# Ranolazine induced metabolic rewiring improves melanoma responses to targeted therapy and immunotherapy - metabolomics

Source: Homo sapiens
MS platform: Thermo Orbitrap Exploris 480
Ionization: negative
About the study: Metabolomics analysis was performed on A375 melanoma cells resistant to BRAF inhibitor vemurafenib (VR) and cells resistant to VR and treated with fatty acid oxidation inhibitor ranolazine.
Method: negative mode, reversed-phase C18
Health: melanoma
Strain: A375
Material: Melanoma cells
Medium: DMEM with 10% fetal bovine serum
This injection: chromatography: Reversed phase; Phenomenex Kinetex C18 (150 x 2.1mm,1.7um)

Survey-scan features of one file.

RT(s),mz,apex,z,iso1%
1,83.025,2.0e6,-,-
2,116.929,9.4e5,-,-
8,83.025,1.9e6,-,-
9,83.025,1.9e6,-,-
9,83.025,2.0e6,-,-
10,116.929,9.0e5,-,-
12,83.025,1.9e6,-,-
13,83.025,2.0e6,-,-
15,217.003,8.3e5,-,-
16,116.929,8.6e5,-,-
19,116.929,9.1e5,-,-
19,83.025,2.2e6,-,-
19,116.929,9.2e5,-,-
21,83.025,2.0e6,-,-
24,116.929,9.5e5,-,-
29,234.976,8.9e5,-,-
30,83.025,2.0e6,-,-
32,78.959,8.9e5,-,-
33,83.025,2.2e6,-,-
33,280.450,7.5e5,-,-
34,305.069,7.6e5,2,24
34,402.995,2.3e6,1,10
34,96.970,2.0e6,-,-
34,284.911,1.9e6,-,-
34,370.979,1.3e6,1,7
34,302.534,1.4e6,2,22
34,166.975,1.0e6,-,-
34,338.989,9.0e6,1,7
34,196.895,1.8e6,-,-
34,426.022,1.5e6,1,12
34,282.953,1.0e6,1,5
35,606.075,3.2e6,-,-
35,565.048,2.2e6,1,18
35,482.961,2.1e6,1,12
35,436.966,8.1e5,-,-
35,134.895,2.7e6,-,-
35,96.960,1.2e6,-,-
36,184.986,1.8e7,1,4
36,191.020,1.2e7,-,-
36,264.952,8.4e5,-,-
36,282.963,2.9e6,1,4
36,166.975,2.4e6,1,5
36,275.017,1.9e6,1,9
36,133.014,1.6e7,1,4
36,174.041,5.1e6,1,7
36,115.004,8.7e5,-,-
36,194.937,7.4e5,-,-
36,78.959,1.9e7,-,-
36,132.030,3.1e6,-,-
36,168.991,2.1e6,-,-
36,356.999,1.1e6,-,-
36,111.009,1.0e6,-,-
37,78.959,1.8e7,-,-
37,390.900,8.0e6,-,-
37,505.989,4.1e6,1,13
37,488.877,3.1e6,-,-
37,259.022,2.4e6,1,7
37,326.989,1.7e6,-,-
37,266.968,1.6e6,-,-
37,586.854,1.5e6,-,-
37,306.077,1.5e6,-,-
37,684.831,7.5e5,-,-
37,158.925,2.9e6,-,-
38,194.946,1.2e8,1,0
38,176.936,8.0e7,1,0
38,292.923,3.4e7,1,1
38,273.038,3.2e6,1,12
38,96.970,2.5e8,-,-
38,132.946,5.3e7,-,-
38,78.959,2.9e7,-,-
38,134.943,1.9e7,-,-
38,191.020,1.6e7,1,7
38,146.046,1.2e7,1,5
38,229.012,5.0e6,1,6
38,132.030,4.3e6,-,-
38,168.991,2.2e6,-,-
38,98.974,1.8e6,-,-
38,196.895,1.8e6,-,-
38,244.023,1.2e6,-,-
38,510.859,9.2e5,-,-
38,412.870,8.9e5,-,-
38,216.928,1.3e7,-,-
38,314.905,7.6e6,-,-
38,198.918,4.5e6,-,-
38,202.079,2.7e6,-,-
39,154.928,2.1e7,-,-
39,212.887,1.1e7,-,-
39,214.884,8.0e6,-,-
39,156.925,6.9e6,-,-
39,332.846,2.2e6,-,-
39,165.837,1.6e6,-,-
39,136.918,1.6e6,-,-
39,163.840,1.5e6,-,-
39,227.399,1.4e6,-,-
39,390.804,1.3e6,-,-
39,164.840,1.0e6,-,-
39,250.860,9.5e5,-,-
39,248.864,8.2e5,-,-
39,330.801,4.3e6,-,-
39,270.845,4.3e6,-,-
39,272.843,4.3e6,-,-
39,328.804,2.7e6,-,-
39,215.033,2.2e6,-,-
39,274.840,1.7e6,-,-
39,294.824,1.3e6,-,-
39,162.842,1.0e6,-,-
39,92.928,1.0e8,-,-
39,94.925,6.9e7,-,-
39,268.801,2.8e7,-,-
39,270.798,1.8e7,-,-
39,266.804,1.7e7,-,-
39,152.884,1.1e7,-,-
39,210.842,8.8e6,-,-
39,208.845,7.4e6,-,-
39,326.760,7.3e6,-,-
39,502.632,6.8e6,-,-
39,328.757,6.2e6,-,-
39,272.795,5.6e6,-,-
39,444.674,5.5e6,-,-
39,442.677,5.2e6,-,-
39,384.718,5.0e6,-,-
39,504.630,4.7e6,-,-
39,500.635,4.7e6,-,-
39,386.715,4.5e6,-,-
39,560.591,4.3e6,-,-
39,212.839,4.3e6,-,-
39,446.671,3.9e6,-,-
39,154.881,3.9e6,-,-
39,324.763,3.9e6,-,-
39,562.588,3.7e6,-,-
39,558.594,3.3e6,-,-
39,330.754,3.0e6,-,-
39,234.869,2.7e6,-,-
39,388.760,2.6e6,-,-
39,794.423,2.6e6,-,-
39,382.721,2.2e6,-,-
39,352.783,1.9e6,-,-
39,586.615,1.9e6,-,-
39,386.763,1.8e6,-,-
39,564.585,1.7e6,-,-
39,792.426,1.7e6,-,-
39,236.866,1.6e6,-,-
39,468.700,1.6e6,-,-
39,284.775,1.5e6,-,-
39,390.757,1.5e6,-,-
39,526.659,1.5e6,-,-
39,572.604,1.4e6,-,-
39,528.656,1.4e6,-,-
39,410.742,1.4e6,-,-
39,573.603,1.3e6,-,-
39,470.697,1.3e6,-,-
39,646.570,1.2e6,-,-
39,282.778,1.1e6,-,-
39,530.653,9.9e5,-,-
39,408.745,9.3e5,-,-
39,286.772,9.3e5,-,-
39,274.792,9.1e5,-,-
39,354.780,8.9e5,-,-
39,412.739,8.8e5,-,-
39,760.490,8.6e5,-,-
39,108.902,8.1e5,-,-
39,700.535,8.0e5,-,-
39,575.600,7.4e5,-,-
39,116.972,1.0e7,1,6
39,292.845,3.5e6,-,-
39,290.848,3.3e6,-,-
39,278.830,2.1e6,-,-
39,350.786,1.6e6,-,-
39,220.871,7.4e5,-,-
40,102.957,7.0e6,-,-
40,316.890,3.6e6,-,-
40,314.893,3.4e6,-,-
40,89.024,3.0e6,-,-
40,104.954,2.6e6,-,-
40,396.896,2.3e6,-,-
40,398.893,2.2e6,-,-
40,234.887,2.0e6,-,-
40,300.877,1.8e6,-,-
40,294.843,1.7e6,-,-
40,232.890,1.7e6,-,-
40,302.874,1.4e6,-,-
40,382.880,1.2e6,-,-
40,384.877,1.0e6,-,-
40,318.887,1.0e6,-,-
40,514.810,8.7e5,-,-
40,141.017,5.1e7,-,-
40,116.972,2.6e7,1,2
40,338.937,4.7e6,-,-
40,306.077,3.6e6,-,-
40,420.940,3.4e6,1,8
40,340.934,3.1e6,-,-
40,256.934,2.7e6,-,-
40,198.976,2.4e6,-,-
40,324.922,1.9e6,-,-
40,258.931,1.8e6,-,-
40,406.925,1.5e6,-,-
40,326.919,1.3e6,-,-
40,258.913,1.3e6,-,-
40,328.059,1.2e6,-,-
40,560.902,1.0e6,-,-
